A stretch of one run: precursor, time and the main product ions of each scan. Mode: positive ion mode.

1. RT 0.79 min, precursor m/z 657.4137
Ion m/z | 325.2026 | 337.1696 | 339.1818 | 340.1847 | 341.1970 | 342.2004 | 343.1773 | 343.2118 | 353.1982 | 355.1838 | 356.1835 | 357.1926 | 358.1928 | 622.0343
Intensity | 40 | 38 | 638 | 118 | 999 | 172 | 82 | 149 | 47 | 105 | 30 | 186 | 27 | 42

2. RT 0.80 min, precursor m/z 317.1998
Ion m/z | 105.0389 | 107.0548 | 119.0576 | 131.0595 | 133.0747 | 143.0580 | 145.0754 | 147.0561 | 159.0934 | 161.0728 | 171.0942 | 173.1088 | 175.0882 | 183.0948
Intensity | 684 | 528 | 999 | 854 | 725 | 443 | 868 | 442 | 648 | 649 | 470 | 454 | 547 | 531

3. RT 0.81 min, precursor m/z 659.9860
Ion m/z | 325.2041 | 327.2175 | 339.1840 | 340.1855 | 341.1620 | 341.1977 | 342.2031 | 343.2147 | 345.1569 | 355.1768 | 357.1946 | 358.1928 | 359.2143 | 602.0155
Intensity | 76 | 88 | 234 | 115 | 73 | 999 | 323 | 204 | 36 | 134 | 135 | 63 | 57 | 45

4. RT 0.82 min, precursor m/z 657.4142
Ion m/z | 337.1707 | 338.1663 | 339.1830 | 340.1888 | 341.1979 | 342.2004 | 343.2113 | 344.2171 | 355.1783 | 355.2168 | 357.1924 | 358.1938 | 359.1748 | 359.2111
Intensity | 52 | 62 | 716 | 131 | 999 | 191 | 114 | 38 | 198 | 45 | 179 | 40 | 44 | 39

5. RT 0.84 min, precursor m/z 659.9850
Ion m/z | 327.2228 | 339.1841 | 340.1890 | 341.1980 | 342.2019 | 343.1844 | 343.2140 | 345.2268 | 355.1782 | 355.2199 | 357.1936 | 358.1909 | 359.2093 | 622.0262
Intensity | 48 | 231 | 111 | 999 | 233 | 70 | 224 | 64 | 133 | 51 | 115 | 71 | 74 | 48

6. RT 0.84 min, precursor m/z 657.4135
Ion m/z | 325.2036 | 337.1706 | 339.1818 | 340.1862 | 341.1975 | 342.2006 | 343.2116 | 344.2182 | 353.1977 | 355.1790 | 355.2162 | 356.1825 | 357.1926 | 359.2094
Intensity | 34 | 47 | 666 | 150 | 999 | 193 | 183 | 39 | 51 | 197 | 46 | 77 | 234 | 58

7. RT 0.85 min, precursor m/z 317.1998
Ion m/z | 93.0382 | 105.0389 | 107.0554 | 119.0573 | 121.0735 | 133.0741 | 135.0537 | 143.0611 | 145.0756 | 157.0779 | 159.0925 | 161.0728 | 169.0769 | 175.0885
Intensity | 437 | 728 | 634 | 999 | 498 | 606 | 448 | 448 | 935 | 416 | 755 | 547 | 525 | 387

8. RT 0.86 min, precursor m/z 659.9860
Ion m/z | 325.2057 | 327.2168 | 339.1815 | 340.1825 | 341.1984 | 342.2047 | 343.1802 | 343.2155 | 345.2290 | 355.1775 | 355.2142 | 356.1756 | 357.1957 | 359.2144
Intensity | 45 | 71 | 449 | 164 | 999 | 222 | 115 | 161 | 102 | 217 | 49 | 44 | 96 | 80

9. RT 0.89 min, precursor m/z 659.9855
Ion m/z | 325.2141 | 327.2161 | 339.1808 | 340.1842 | 341.1980 | 342.2012 | 343.1830 | 343.2150 | 355.1783 | 355.2147 | 356.1797 | 357.1934 | 359.2132 | 622.0355
Intensity | 26 | 53 | 339 | 99 | 999 | 222 | 65 | 149 | 161 | 63 | 49 | 194 | 26 | 42

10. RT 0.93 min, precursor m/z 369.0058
Ion m/z | 107.0546 | 121.0752 | 145.0780 | 147.0871 | 171.0939 | 188.8989 | 189.0829 | 197.1126 | 259.1164 | 260.9472 | 325.2079 | 327.2175 | 352.1650 | 359.1844
Intensity | 642 | 788 | 731 | 585 | 577 | 812 | 942 | 601 | 642 | 568 | 999 | 771 | 593 | 780

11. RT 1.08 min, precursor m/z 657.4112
Ion m/z | 325.2010 | 327.2195 | 337.1628 | 339.1825 | 340.1860 | 341.1994 | 342.2025 | 343.1805 | 343.2124 | 355.1784 | 355.2173 | 357.1935 | 358.1985 | 359.2129
Intensity | 70 | 55 | 50 | 849 | 144 | 999 | 269 | 51 | 122 | 132 | 85 | 211 | 56 | 53

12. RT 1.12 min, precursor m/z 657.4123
Ion m/z | 325.2010 | 326.2131 | 327.1803 | 337.1701 | 339.1840 | 340.1884 | 341.1992 | 342.2022 | 343.1765 | 343.2083 | 353.1994 | 355.1773 | 357.1925 | 359.2086
Intensity | 88 | 41 | 41 | 44 | 699 | 146 | 999 | 192 | 45 | 127 | 54 | 241 | 141 | 43

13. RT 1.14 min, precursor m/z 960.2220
Ion m/z | 325.2019 | 337.1719 | 339.1834 | 340.1866 | 341.1995 | 342.1997 | 343.2119 | 357.1961 | 358.1981 | 622.0308 | 644.0125 | 645.0179 | 660.6901
Intensity | 32 | 27 | 828 | 206 | 914 | 230 | 71 | 103 | 35 | 55 | 999 | 121 | 26

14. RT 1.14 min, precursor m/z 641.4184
Ion m/z | 323.1850 | 324.1931 | 325.2017 | 326.2061 | 327.1806 | 327.2198 | 328.2173 | 337.1752 | 339.1833 | 340.1859 | 341.1980 | 342.2033 | 343.2129 | 602.0175
Intensity | 158 | 65 | 999 | 189 | 69 | 610 | 90 | 61 | 821 | 176 | 488 | 150 | 60 | 83

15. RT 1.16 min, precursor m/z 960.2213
Ion m/z | 325.2028 | 337.1637 | 339.1817 | 340.1861 | 341.1988 | 342.1989 | 343.2105 | 357.1941 | 359.2114 | 416.8459 | 622.0466 | 644.0107 | 645.0104
Intensity | 29 | 46 | 777 | 243 | 999 | 223 | 100 | 123 | 76 | 30 | 30 | 893 | 109

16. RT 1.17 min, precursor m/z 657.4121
Ion m/z | 325.2005 | 337.1694 | 339.1819 | 340.1836 | 341.1982 | 342.2011 | 343.2108 | 355.1823 | 355.2164 | 356.1855 | 357.1528 | 357.1954 | 358.1975 | 622.0215
Intensity | 108 | 32 | 691 | 142 | 999 | 158 | 117 | 72 | 51 | 32 | 27 | 130 | 77 | 27

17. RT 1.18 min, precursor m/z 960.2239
Ion m/z | 226.9333 | 325.2036 | 337.1703 | 339.1836 | 340.1883 | 341.1984 | 342.2014 | 343.2139 | 355.1776 | 357.1976 | 622.0334 | 642.2765 | 644.0102 | 645.0118
Intensity | 24 | 32 | 23 | 499 | 185 | 999 | 198 | 125 | 25 | 88 | 41 | 24 | 777 | 104

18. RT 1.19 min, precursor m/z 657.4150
Ion m/z | 325.2039 | 337.1655 | 338.1712 | 339.1830 | 340.1861 | 341.1977 | 342.2046 | 343.1769 | 343.2111 | 345.2263 | 355.1804 | 357.1908 | 358.1985 | 622.0248
Intensity | 104 | 57 | 37 | 999 | 122 | 971 | 256 | 65 | 139 | 53 | 152 | 170 | 88 | 49

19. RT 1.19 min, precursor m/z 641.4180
Ion m/z | 323.1861 | 324.1899 | 325.2035 | 326.2056 | 327.2166 | 328.2260 | 339.1823 | 340.1918 | 341.1978 | 342.2052 | 343.2084 | 357.1958 | 602.0209 | 622.0322
Intensity | 274 | 70 | 999 | 168 | 465 | 68 | 741 | 75 | 734 | 133 | 132 | 43 | 91 | 46

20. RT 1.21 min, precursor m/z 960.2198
Ion m/z | 325.2008 | 337.1664 | 339.1833 | 340.1862 | 341.1971 | 342.2022 | 343.2121 | 345.2294 | 355.1765 | 357.1994 | 643.9398 | 644.0134 | 645.0178 | 670.7092
Intensity | 54 | 116 | 593 | 143 | 999 | 148 | 81 | 39 | 28 | 54 | 30 | 912 | 135 | 26

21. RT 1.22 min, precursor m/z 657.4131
Ion m/z | 325.1994 | 337.1640 | 339.1834 | 340.1901 | 341.1989 | 342.2009 | 343.1841 | 343.2108 | 345.2281 | 353.1985 | 355.1771 | 355.2129 | 357.1902 | 359.2056
Intensity | 112 | 77 | 789 | 119 | 999 | 227 | 75 | 151 | 43 | 43 | 180 | 50 | 240 | 56

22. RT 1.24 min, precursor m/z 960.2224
Ion m/z | 325.2023 | 337.1667 | 338.1744 | 339.1828 | 340.1861 | 341.1979 | 342.2008 | 343.2134 | 345.2262 | 355.1674 | 357.1965 | 520.4507 | 644.0112 | 645.0203
Intensity | 89 | 35 | 26 | 590 | 86 | 943 | 76 | 110 | 43 | 27 | 25 | 31 | 999 | 85

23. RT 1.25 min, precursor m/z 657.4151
Ion m/z | 325.2076 | 327.2146 | 338.1664 | 339.1830 | 340.1871 | 341.1974 | 342.2021 | 343.2109 | 353.1968 | 355.1785 | 355.2156 | 356.2156 | 357.1904 | 359.2091
Intensity | 85 | 48 | 36 | 782 | 193 | 999 | 226 | 116 | 43 | 234 | 60 | 48 | 199 | 63

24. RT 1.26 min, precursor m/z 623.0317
Ion m/z | 289.9295 | 331.9429 | 351.9509 | 393.9625 | 413.9705 | 415.9669 | 455.9832 | 457.9795 | 475.9892 | 477.9861 | 540.0034 | 541.0055 | 558.0141 | 623.0314
Intensity | 48 | 109 | 69 | 198 | 132 | 118 | 145 | 56 | 193 | 311 | 865 | 90 | 287 | 999

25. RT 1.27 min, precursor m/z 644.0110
Ion m/z | 323.1857 | 325.2037 | 326.2067 | 327.1835 | 327.2186 | 328.2212 | 339.1828 | 340.1846 | 341.1989 | 342.2010 | 343.1781 | 343.2125 | 602.0292 | 644.0098
Intensity | 73 | 999 | 232 | 168 | 713 | 143 | 550 | 203 | 752 | 286 | 103 | 161 | 144 | 440

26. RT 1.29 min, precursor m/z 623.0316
Ion m/z | 289.9302 | 331.9433 | 351.9507 | 393.9638 | 413.9696 | 415.9669 | 455.9825 | 457.9788 | 475.9895 | 477.9853 | 540.0042 | 541.0081 | 558.0134 | 623.0316
Intensity | 66 | 111 | 66 | 181 | 114 | 110 | 162 | 61 | 200 | 327 | 868 | 97 | 271 | 999

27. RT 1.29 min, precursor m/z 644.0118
Ion m/z | 323.1844 | 325.2024 | 326.2077 | 327.1812 | 327.2181 | 328.1832 | 328.2204 | 339.1812 | 340.1851 | 341.1984 | 342.2013 | 343.1754 | 343.2111 | 644.0077
Intensity | 54 | 999 | 214 | 141 | 547 | 46 | 177 | 442 | 101 | 784 | 155 | 45 | 138 | 293

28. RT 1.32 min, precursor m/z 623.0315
Ion m/z | 289.9301 | 331.9438 | 351.9496 | 393.9630 | 413.9705 | 415.9655 | 455.9827 | 457.9802 | 475.9890 | 477.9847 | 540.0033 | 541.0082 | 558.0150 | 623.0317
Intensity | 71 | 97 | 75 | 207 | 129 | 112 | 160 | 51 | 172 | 327 | 830 | 92 | 254 | 999

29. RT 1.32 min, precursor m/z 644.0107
Ion m/z | 323.1945 | 325.2028 | 326.2043 | 327.2181 | 328.2254 | 329.2359 | 339.1844 | 340.1865 | 341.1997 | 342.1987 | 343.2131 | 602.0201 | 622.0358 | 644.0062
Intensity | 46 | 703 | 179 | 599 | 106 | 92 | 370 | 159 | 999 | 155 | 92 | 91 | 60 | 282

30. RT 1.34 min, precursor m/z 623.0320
Ion m/z | 289.9285 | 331.9422 | 351.9503 | 393.9640 | 413.9693 | 415.9663 | 455.9821 | 457.9791 | 475.9904 | 477.9859 | 540.0040 | 541.0067 | 558.0143 | 623.0323
Intensity | 57 | 109 | 78 | 202 | 114 | 119 | 170 | 53 | 203 | 324 | 856 | 101 | 271 | 999

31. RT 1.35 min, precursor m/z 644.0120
Ion m/z | 325.2027 | 326.2061 | 327.1823 | 327.2189 | 328.2215 | 329.2273 | 339.1827 | 340.1833 | 341.1972 | 342.2001 | 343.2188 | 602.0205 | 622.0270 | 644.0115
Intensity | 998 | 264 | 187 | 999 | 225 | 121 | 536 | 187 | 947 | 271 | 178 | 211 | 77 | 448

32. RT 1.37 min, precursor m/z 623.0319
Ion m/z | 289.9305 | 331.9430 | 351.9509 | 393.9630 | 413.9708 | 415.9661 | 455.9829 | 457.9786 | 475.9883 | 477.9849 | 540.0046 | 541.0073 | 558.0152 | 623.0322
Intensity | 52 | 74 | 62 | 203 | 122 | 113 | 153 | 54 | 173 | 318 | 834 | 84 | 236 | 999

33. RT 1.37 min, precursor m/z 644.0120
Ion m/z | 323.1839 | 324.1934 | 325.2028 | 326.2080 | 327.2187 | 328.2208 | 329.2366 | 339.1822 | 340.1870 | 341.1982 | 342.1988 | 343.2144 | 602.0272 | 644.0062
Intensity | 67 | 59 | 999 | 246 | 897 | 228 | 79 | 539 | 107 | 698 | 229 | 125 | 98 | 266

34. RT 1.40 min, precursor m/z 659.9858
Ion m/z | 325.2039 | 326.2032 | 327.2180 | 339.1841 | 340.1862 | 341.1982 | 342.2019 | 343.1787 | 343.2121 | 344.2174 | 345.2282 | 355.1827 | 357.1934 | 359.2100
Intensity | 70 | 55 | 34 | 199 | 81 | 999 | 247 | 83 | 221 | 34 | 35 | 141 | 131 | 47

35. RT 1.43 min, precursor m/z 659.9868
Ion m/z | 325.2047 | 327.2227 | 339.1817 | 340.1854 | 341.1981 | 342.2005 | 343.1789 | 343.2172 | 355.1764 | 355.2181 | 356.1857 | 357.1933 | 358.2006 | 359.2110
Intensity | 48 | 54 | 311 | 78 | 999 | 357 | 86 | 224 | 197 | 62 | 63 | 178 | 49 | 72

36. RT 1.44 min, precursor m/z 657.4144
Ion m/z | 325.2048 | 327.2197 | 337.1713 | 339.1830 | 340.1863 | 341.1984 | 342.2005 | 343.2109 | 353.2025 | 355.1786 | 355.2121 | 356.1829 | 357.1940 | 622.0307
Intensity | 56 | 57 | 76 | 787 | 192 | 999 | 215 | 142 | 57 | 186 | 87 | 64 | 173 | 59

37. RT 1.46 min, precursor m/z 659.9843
Ion m/z | 325.2079 | 327.2161 | 339.1833 | 340.1846 | 341.1975 | 342.2034 | 343.2112 | 344.2187 | 345.1588 | 355.1800 | 356.1870 | 357.1951 | 358.1955 | 359.2100
Intensity | 52 | 50 | 313 | 91 | 999 | 235 | 168 | 46 | 56 | 86 | 43 | 169 | 43 | 40

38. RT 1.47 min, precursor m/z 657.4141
Ion m/z | 325.2019 | 327.2242 | 337.1623 | 339.1826 | 340.1860 | 341.1972 | 342.2039 | 343.1785 | 343.2129 | 355.1811 | 355.2148 | 357.1926 | 359.2405 | 622.0338
Intensity | 51 | 63 | 62 | 714 | 123 | 999 | 323 | 53 | 162 | 180 | 63 | 214 | 41 | 44

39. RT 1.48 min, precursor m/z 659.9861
Ion m/z | 327.2158 | 339.1815 | 340.1841 | 341.1998 | 342.2009 | 343.1731 | 343.2115 | 345.2324 | 346.2339 | 355.1777 | 357.1933 | 358.1954 | 359.1716 | 359.2089
Intensity | 41 | 320 | 99 | 999 | 281 | 69 | 183 | 36 | 32 | 162 | 230 | 51 | 27 | 64

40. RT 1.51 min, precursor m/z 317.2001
Ion m/z | 105.0395 | 107.0550 | 119.0565 | 121.0721 | 133.0745 | 135.0539 | 143.0596 | 145.0743 | 147.0916 | 157.0777 | 159.0932 | 161.0709 | 171.0937 | 173.1099
Intensity | 642 | 716 | 999 | 568 | 635 | 577 | 589 | 857 | 535 | 539 | 525 | 805 | 524 | 490

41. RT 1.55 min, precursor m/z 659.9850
Ion m/z | 325.2044 | 327.2153 | 339.1822 | 340.1798 | 341.1981 | 342.2035 | 343.1762 | 343.2148 | 344.1822 | 345.2315 | 355.1779 | 355.2174 | 357.1936 | 359.2094
Intensity | 49 | 66 | 326 | 77 | 999 | 260 | 79 | 150 | 41 | 78 | 167 | 45 | 204 | 75

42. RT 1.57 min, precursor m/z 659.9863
Ion m/z | 325.2058 | 327.2193 | 339.1817 | 340.1872 | 341.1985 | 342.2016 | 343.1850 | 343.2130 | 355.1795 | 356.1945 | 357.1587 | 357.1959 | 359.2102 | 622.0159
Intensity | 62 | 44 | 277 | 120 | 999 | 282 | 77 | 139 | 215 | 39 | 46 | 170 | 103 | 38

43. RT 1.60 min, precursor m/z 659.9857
Ion m/z | 325.2032 | 327.2179 | 339.1819 | 340.1854 | 341.1983 | 342.2015 | 343.1778 | 343.2128 | 345.1587 | 345.2256 | 355.1767 | 355.2139 | 357.1935 | 359.2146
Intensity | 38 | 52 | 266 | 142 | 999 | 270 | 93 | 186 | 48 | 40 | 116 | 58 | 180 | 71

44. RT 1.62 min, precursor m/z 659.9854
Ion m/z | 325.2047 | 327.2180 | 339.1836 | 340.1888 | 341.1993 | 342.2042 | 343.2086 | 353.1634 | 355.1780 | 357.1934 | 358.1988 | 359.1797 | 359.2045 | 602.0237
Intensity | 60 | 44 | 188 | 123 | 999 | 246 | 137 | 51 | 159 | 219 | 81 | 72 | 68 | 58

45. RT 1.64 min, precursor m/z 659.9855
Ion m/z | 325.2050 | 327.2186 | 339.1816 | 340.1831 | 341.1981 | 342.2055 | 343.2113 | 344.1807 | 344.2151 | 355.1780 | 356.1795 | 357.1527 | 357.1932 | 361.2256
Intensity | 60 | 54 | 232 | 130 | 999 | 208 | 210 | 45 | 42 | 192 | 42 | 40 | 164 | 46

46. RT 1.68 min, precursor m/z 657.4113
Ion m/z | 325.2016 | 337.1682 | 339.1833 | 340.1874 | 341.1985 | 342.1998 | 343.1766 | 343.2155 | 355.1769 | 355.2135 | 357.1525 | 357.1930 | 359.2047 | 622.0317
Intensity | 74 | 51 | 950 | 166 | 999 | 252 | 88 | 138 | 173 | 53 | 52 | 136 | 44 | 43

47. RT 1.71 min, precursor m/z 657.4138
Ion m/z | 325.2032 | 337.1664 | 339.1829 | 340.1889 | 341.1978 | 342.2038 | 343.1743 | 343.2148 | 353.1978 | 355.1781 | 355.2132 | 356.1834 | 357.1948 | 622.0267
Intensity | 93 | 55 | 959 | 215 | 999 | 275 | 54 | 90 | 51 | 253 | 94 | 51 | 146 | 63

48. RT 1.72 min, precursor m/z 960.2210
Ion m/z | 325.2027 | 327.2142 | 339.1837 | 340.1859 | 341.1981 | 342.2015 | 343.2119 | 345.2278 | 357.1924 | 358.1977 | 622.0380 | 644.0104 | 645.0222
Intensity | 60 | 62 | 777 | 360 | 999 | 338 | 124 | 41 | 84 | 57 | 34 | 956 | 111

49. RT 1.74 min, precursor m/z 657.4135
Ion m/z | 325.1988 | 327.2157 | 337.1608 | 339.1840 | 340.1871 | 341.1987 | 342.2007 | 343.1782 | 343.2151 | 353.1945 | 355.1814 | 357.1920 | 359.2146 | 622.0323
Intensity | 65 | 35 | 43 | 620 | 185 | 999 | 146 | 40 | 155 | 45 | 165 | 149 | 36 | 60

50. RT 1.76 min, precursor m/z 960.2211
Ion m/z | 226.9319 | 337.1688 | 339.1825 | 340.1861 | 341.1991 | 342.2046 | 343.2125 | 345.2285 | 357.1890 | 359.2125 | 644.0088 | 645.0140 | 646.0077 | 808.7988
Intensity | 47 | 42 | 754 | 239 | 999 | 99 | 99 | 58 | 86 | 39 | 927 | 186 | 41 | 44

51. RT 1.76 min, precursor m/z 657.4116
Ion m/z | 325.2025 | 327.2188 | 337.1686 | 338.1687 | 339.1823 | 340.1841 | 341.1979 | 342.2022 | 343.2130 | 353.1603 | 353.1994 | 355.1782 | 356.1797 | 357.1938
Intensity | 106 | 79 | 75 | 43 | 893 | 185 | 999 | 221 | 89 | 58 | 71 | 186 | 78 | 241

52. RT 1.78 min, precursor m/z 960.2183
Ion m/z | 158.9382 | 325.2036 | 339.1808 | 340.1863 | 341.1985 | 342.2029 | 343.2077 | 357.1939 | 359.2057 | 622.0318 | 643.9354 | 644.0097 | 645.0204 | 646.0142
Intensity | 29 | 97 | 720 | 215 | 904 | 104 | 72 | 65 | 30 | 48 | 31 | 999 | 148 | 45

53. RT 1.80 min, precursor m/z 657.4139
Ion m/z | 325.1984 | 327.2162 | 337.1701 | 338.1675 | 339.1821 | 340.1877 | 341.1982 | 342.2006 | 343.2118 | 353.2013 | 355.1793 | 356.1771 | 357.1910 | 359.2152
Intensity | 42 | 41 | 56 | 60 | 763 | 107 | 999 | 205 | 82 | 54 | 194 | 58 | 120 | 48

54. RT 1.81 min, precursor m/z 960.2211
Ion m/z | 295.1400 | 325.1980 | 337.1658 | 339.1833 | 340.1873 | 341.1979 | 342.2043 | 343.2108 | 357.1956 | 359.2071 | 622.0377 | 644.0118 | 645.0109 | 646.0173
Intensity | 21 | 49 | 50 | 654 | 134 | 999 | 170 | 56 | 147 | 44 | 32 | 792 | 115 | 28

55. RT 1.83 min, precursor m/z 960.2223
Ion m/z | 325.2015 | 327.2211 | 337.1736 | 339.1822 | 340.1854 | 341.1985 | 342.2031 | 343.2073 | 344.2178 | 357.1911 | 568.8298 | 644.0115 | 645.0130 | 646.0134
Intensity | 50 | 39 | 28 | 771 | 253 | 999 | 167 | 72 | 31 | 66 | 26 | 753 | 172 | 46

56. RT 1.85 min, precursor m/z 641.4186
Ion m/z | 323.1878 | 324.1856 | 325.2010 | 326.2095 | 327.2200 | 328.2184 | 337.1645 | 339.1830 | 340.1853 | 341.1988 | 342.1974 | 357.2030 | 359.1793 | 602.0165
Intensity | 326 | 73 | 999 | 272 | 672 | 76 | 66 | 729 | 174 | 705 | 127 | 63 | 57 | 101

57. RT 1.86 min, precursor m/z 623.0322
Ion m/z | 289.9299 | 291.9243 | 331.9427 | 351.9504 | 393.9627 | 413.9700 | 415.9651 | 455.9818 | 475.9893 | 477.9846 | 540.0040 | 541.0054 | 558.0146 | 623.0314
Intensity | 62 | 45 | 104 | 80 | 232 | 113 | 137 | 187 | 207 | 344 | 906 | 111 | 297 | 999

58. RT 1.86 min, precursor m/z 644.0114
Ion m/z | 323.1873 | 325.2031 | 326.2089 | 327.1837 | 327.2192 | 328.1819 | 328.2180 | 329.2321 | 339.1817 | 340.1863 | 341.1982 | 342.2007 | 343.2144 | 644.0153
Intensity | 100 | 908 | 310 | 102 | 547 | 79 | 141 | 100 | 526 | 117 | 999 | 174 | 223 | 410

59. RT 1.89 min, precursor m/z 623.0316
Ion m/z | 289.9300 | 331.9431 | 351.9501 | 393.9633 | 413.9709 | 415.9657 | 455.9821 | 457.9780 | 475.9902 | 477.9850 | 540.0045 | 541.0074 | 558.0158 | 623.0315
Intensity | 52 | 118 | 77 | 206 | 131 | 106 | 196 | 59 | 182 | 324 | 919 | 100 | 303 | 999

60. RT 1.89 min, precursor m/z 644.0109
Ion m/z | 323.1830 | 325.2023 | 326.2049 | 327.1793 | 327.2180 | 328.2192 | 329.1927 | 339.1835 | 340.1856 | 341.1968 | 342.2021 | 343.2126 | 357.1925 | 644.0096
Intensity | 72 | 999 | 270 | 111 | 889 | 123 | 59 | 491 | 213 | 900 | 257 | 129 | 94 | 392

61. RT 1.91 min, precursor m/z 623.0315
Ion m/z | 289.9300 | 331.9438 | 351.9500 | 393.9636 | 413.9697 | 415.9658 | 455.9824 | 457.9791 | 475.9908 | 477.9857 | 540.0034 | 541.0067 | 558.0147 | 623.0311
Intensity | 58 | 100 | 75 | 171 | 116 | 126 | 169 | 47 | 178 | 327 | 841 | 89 | 285 | 999

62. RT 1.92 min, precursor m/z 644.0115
Ion m/z | 323.1895 | 325.2026 | 326.2072 | 327.2176 | 328.2218 | 330.2042 | 339.1813 | 340.1885 | 341.1976 | 342.2011 | 343.1813 | 602.0247 | 622.0336 | 644.0078
Intensity | 77 | 999 | 322 | 770 | 214 | 56 | 552 | 157 | 850 | 234 | 56 | 165 | 56 | 385

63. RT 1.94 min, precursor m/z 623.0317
Ion m/z | 289.9287 | 331.9420 | 351.9509 | 393.9625 | 413.9710 | 415.9660 | 455.9830 | 457.9798 | 475.9893 | 477.9836 | 540.0040 | 541.0063 | 558.0150 | 623.0312
Intensity | 63 | 101 | 78 | 191 | 131 | 125 | 183 | 52 | 191 | 327 | 899 | 111 | 273 | 999

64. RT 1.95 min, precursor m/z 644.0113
Ion m/z | 323.1862 | 325.2026 | 326.2034 | 327.2185 | 328.1845 | 328.2218 | 329.2299 | 339.1829 | 340.1859 | 341.1960 | 342.2043 | 343.2172 | 602.0256 | 644.0084
Intensity | 83 | 999 | 368 | 622 | 77 | 141 | 73 | 583 | 91 | 713 | 202 | 74 | 98 | 205

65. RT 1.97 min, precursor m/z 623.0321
Ion m/z | 289.9300 | 331.9441 | 351.9512 | 393.9630 | 413.9691 | 415.9664 | 455.9826 | 457.9810 | 475.9887 | 477.9845 | 540.0034 | 541.0064 | 558.0155 | 623.0323
Intensity | 51 | 97 | 79 | 198 | 132 | 128 | 177 | 68 | 200 | 342 | 851 | 109 | 312 | 999

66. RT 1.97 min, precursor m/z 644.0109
Ion m/z | 325.2026 | 326.2055 | 327.1796 | 327.2188 | 328.2203 | 339.1844 | 340.1876 | 341.1982 | 342.2019 | 343.2107 | 357.2035 | 602.0272 | 622.0281 | 644.0094
Intensity | 999 | 169 | 99 | 882 | 235 | 583 | 130 | 862 | 202 | 156 | 58 | 105 | 75 | 271

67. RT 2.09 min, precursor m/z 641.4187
Ion m/z | 323.1844 | 325.2025 | 326.2038 | 327.1835 | 327.2179 | 328.2317 | 337.1644 | 339.1816 | 340.1883 | 341.1966 | 342.2037 | 343.2142 | 602.0213 | 622.0405
Intensity | 229 | 999 | 247 | 79 | 349 | 81 | 115 | 698 | 111 | 656 | 142 | 98 | 118 | 107

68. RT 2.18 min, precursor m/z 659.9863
Ion m/z | 325.2042 | 327.2170 | 339.1828 | 340.1838 | 341.1979 | 342.2012 | 343.1808 | 343.2152 | 355.1781 | 356.1737 | 356.2191 | 357.1932 | 359.2098 | 602.0253
Intensity | 69 | 76 | 271 | 154 | 999 | 300 | 132 | 255 | 189 | 41 | 53 | 129 | 99 | 52

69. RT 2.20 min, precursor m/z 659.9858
Ion m/z | 325.2017 | 339.1834 | 340.1849 | 341.2001 | 342.2007 | 343.1758 | 343.2133 | 344.2106 | 355.1813 | 355.2128 | 356.1717 | 357.1887 | 358.1940 | 359.2135
Intensity | 45 | 258 | 93 | 999 | 242 | 58 | 275 | 33 | 157 | 58 | 31 | 155 | 65 | 98

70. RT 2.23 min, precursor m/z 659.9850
Ion m/z | 325.1994 | 327.2226 | 339.1805 | 340.1862 | 341.1968 | 342.2029 | 343.1770 | 343.2128 | 344.1825 | 345.2304 | 355.1787 | 355.2172 | 356.1808 | 357.1937
Intensity | 72 | 128 | 217 | 80 | 999 | 249 | 90 | 180 | 48 | 58 | 144 | 51 | 57 | 224

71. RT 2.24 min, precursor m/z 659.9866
Ion m/z | 327.2173 | 339.1810 | 340.1876 | 341.1983 | 342.2020 | 343.1790 | 343.2114 | 345.2265 | 353.1609 | 355.1793 | 356.1801 | 357.1962 | 358.1978 | 359.2106
Intensity | 45 | 251 | 75 | 999 | 241 | 65 | 213 | 42 | 49 | 122 | 57 | 177 | 46 | 80

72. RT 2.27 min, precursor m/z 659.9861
Ion m/z | 325.2036 | 327.2232 | 339.1839 | 340.1877 | 341.1980 | 342.2002 | 343.1814 | 343.2125 | 355.1805 | 356.1808 | 357.1932 | 358.1982 | 359.1786 | 359.2163
Intensity | 81 | 69 | 276 | 101 | 999 | 225 | 112 | 221 | 181 | 41 | 194 | 56 | 42 | 61

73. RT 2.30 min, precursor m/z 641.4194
Ion m/z | 323.1869 | 324.1945 | 325.1544 | 325.2017 | 326.2037 | 327.1891 | 327.2183 | 337.1664 | 339.1820 | 340.1860 | 341.1985 | 342.2052 | 602.0148 | 622.0295
Intensity | 267 | 107 | 67 | 999 | 294 | 160 | 812 | 84 | 944 | 193 | 728 | 179 | 115 | 66

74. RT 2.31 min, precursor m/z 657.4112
Ion m/z | 325.2003 | 327.2234 | 337.1635 | 338.1635 | 339.1817 | 340.1836 | 341.1995 | 342.2001 | 343.2151 | 345.2329 | 355.1737 | 355.2098 | 357.1961 | 358.1985
Intensity | 81 | 61 | 49 | 73 | 779 | 119 | 999 | 263 | 214 | 48 | 161 | 54 | 169 | 71

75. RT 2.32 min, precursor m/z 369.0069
Ion m/z | 107.0530 | 120.9478 | 121.0722 | 143.0603 | 149.1106 | 169.0807 | 189.0845 | 197.0504 | 287.9181 | 291.9071 | 307.8831 | 343.1834 | 353.1609 | 367.1859
Intensity | 728 | 957 | 677 | 694 | 677 | 846 | 575 | 584 | 610 | 610 | 610 | 999 | 592 | 922

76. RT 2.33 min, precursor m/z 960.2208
Ion m/z | 325.2058 | 329.2341 | 337.1656 | 339.1828 | 340.1863 | 341.1995 | 342.2000 | 343.2085 | 344.2281 | 357.1941 | 358.1933 | 644.0106 | 645.0153 | 646.0244
Intensity | 39 | 36 | 28 | 651 | 173 | 999 | 172 | 121 | 34 | 106 | 38 | 774 | 56 | 30

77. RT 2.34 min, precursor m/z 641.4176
Ion m/z | 323.1854 | 324.1908 | 325.2028 | 326.2051 | 327.2183 | 328.2251 | 337.1638 | 339.1827 | 340.1845 | 341.1982 | 342.1998 | 343.2166 | 602.0294 | 622.0261
Intensity | 103 | 47 | 999 | 124 | 446 | 68 | 97 | 490 | 72 | 496 | 87 | 55 | 93 | 60

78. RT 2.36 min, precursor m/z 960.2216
Ion m/z | 325.2008 | 327.2223 | 337.1682 | 339.1817 | 340.1869 | 341.1983 | 342.2026 | 343.2111 | 344.2138 | 357.1949 | 548.8964 | 622.0408 | 644.0102 | 645.0126
Intensity | 50 | 29 | 42 | 614 | 201 | 999 | 145 | 106 | 38 | 109 | 29 | 54 | 843 | 182

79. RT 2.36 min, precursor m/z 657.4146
Ion m/z | 325.2067 | 327.2141 | 337.1660 | 339.1837 | 340.1884 | 341.1996 | 342.2038 | 343.1747 | 343.2118 | 353.2043 | 354.2042 | 355.1754 | 357.1954 | 358.1924
Intensity | 60 | 68 | 55 | 820 | 110 | 999 | 190 | 55 | 120 | 51 | 38 | 202 | 215 | 52

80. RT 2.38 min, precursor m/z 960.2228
Ion m/z | 325.2029 | 337.1680 | 339.1833 | 340.1832 | 341.1990 | 342.2040 | 343.2079 | 357.1935 | 369.2039 | 644.0112 | 645.0141 | 646.0076 | 663.6899 | 723.5004
Intensity | 51 | 43 | 748 | 118 | 999 | 207 | 57 | 144 | 32 | 973 | 169 | 43 | 31 | 36

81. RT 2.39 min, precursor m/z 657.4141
Ion m/z | 325.1991 | 339.1833 | 340.1847 | 341.1975 | 342.1993 | 343.1458 | 343.2141 | 353.1621 | 353.1971 | 355.1783 | 355.2117 | 357.1942 | 358.2077 | 359.2088
Intensity | 63 | 774 | 209 | 999 | 219 | 34 | 229 | 65 | 52 | 216 | 108 | 233 | 47 | 69

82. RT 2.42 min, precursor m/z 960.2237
Ion m/z | 90.9431 | 325.2069 | 337.1707 | 339.1833 | 340.1867 | 341.1978 | 342.2031 | 343.2138 | 357.1942 | 476.8530 | 644.0129 | 645.0089
Intensity | 33 | 43 | 51 | 683 | 99 | 889 | 325 | 84 | 67 | 35 | 999 | 136

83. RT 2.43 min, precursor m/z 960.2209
Ion m/z | 82.9873 | 325.1999 | 337.1661 | 339.1839 | 340.1851 | 341.1971 | 342.2027 | 343.2166 | 355.1784 | 357.1984 | 622.0261 | 644.0101 | 645.0178 | 646.0134
Intensity | 30 | 51 | 40 | 778 | 189 | 999 | 205 | 53 | 40 | 111 | 39 | 882 | 106 | 49

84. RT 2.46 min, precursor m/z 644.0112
Ion m/z | 323.1858 | 325.2021 | 326.2065 | 327.1400 | 327.1805 | 327.2180 | 328.2219 | 339.1820 | 340.1862 | 341.1978 | 342.1994 | 343.1740 | 602.0284 | 644.0101
Intensity | 89 | 963 | 376 | 73 | 210 | 999 | 282 | 776 | 124 | 908 | 217 | 73 | 113 | 414

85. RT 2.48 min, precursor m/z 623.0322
Ion m/z | 289.9303 | 331.9439 | 351.9503 | 393.9632 | 413.9701 | 415.9672 | 455.9828 | 457.9791 | 475.9900 | 477.9844 | 540.0038 | 541.0068 | 558.0145 | 623.0320
Intensity | 63 | 86 | 63 | 165 | 109 | 118 | 169 | 51 | 163 | 287 | 764 | 84 | 264 | 999

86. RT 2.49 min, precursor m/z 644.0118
Ion m/z | 324.1863 | 325.2041 | 326.2074 | 327.1860 | 327.2182 | 328.1808 | 328.2225 | 339.1826 | 340.1851 | 341.1995 | 342.2064 | 343.2120 | 602.0195 | 644.0117
Intensity | 52 | 999 | 268 | 114 | 821 | 80 | 205 | 652 | 136 | 781 | 203 | 219 | 102 | 403

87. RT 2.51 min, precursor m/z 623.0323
Ion m/z | 289.9297 | 290.9131 | 331.9432 | 351.9501 | 393.9630 | 413.9709 | 415.9665 | 455.9816 | 475.9905 | 477.9853 | 540.0038 | 541.0064 | 558.0148 | 623.0323
Intensity | 73 | 54 | 132 | 86 | 232 | 136 | 129 | 165 | 232 | 367 | 913 | 101 | 286 | 999

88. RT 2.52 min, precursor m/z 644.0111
Ion m/z | 325.2016 | 326.2044 | 327.1827 | 327.2205 | 328.2233 | 329.1859 | 329.2366 | 339.1837 | 340.1873 | 341.1991 | 342.2057 | 357.1960 | 602.0255 | 644.0044
Intensity | 999 | 164 | 81 | 564 | 139 | 49 | 61 | 439 | 86 | 661 | 208 | 59 | 61 | 441

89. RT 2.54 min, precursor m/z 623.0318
Ion m/z | 289.9301 | 331.9443 | 351.9520 | 393.9627 | 413.9698 | 415.9651 | 455.9823 | 457.9789 | 475.9893 | 477.9849 | 540.0035 | 541.0074 | 558.0151 | 623.0317
Intensity | 57 | 91 | 76 | 184 | 107 | 109 | 160 | 50 | 193 | 317 | 891 | 88 | 299 | 999

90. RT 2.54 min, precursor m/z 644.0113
Ion m/z | 323.1879 | 325.2035 | 326.2030 | 327.1836 | 327.2179 | 328.2215 | 339.1822 | 340.1855 | 341.1986 | 342.2034 | 343.2132 | 357.1891 | 602.0242 | 644.0135
Intensity | 79 | 999 | 277 | 124 | 652 | 204 | 511 | 179 | 814 | 240 | 109 | 62 | 82 | 460

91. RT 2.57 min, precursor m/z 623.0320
Ion m/z | 289.9318 | 331.9435 | 351.9500 | 393.9632 | 413.9685 | 415.9656 | 455.9823 | 457.9794 | 475.9886 | 477.9848 | 540.0039 | 541.0062 | 558.0144 | 623.0317
Intensity | 52 | 111 | 75 | 208 | 126 | 138 | 189 | 47 | 212 | 375 | 931 | 102 | 305 | 999

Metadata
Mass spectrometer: maXis
Run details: run type: blank; method: C18 reverse phase, ESI positive, maXis
Dataset: Sarcophyton coral samples from Palau
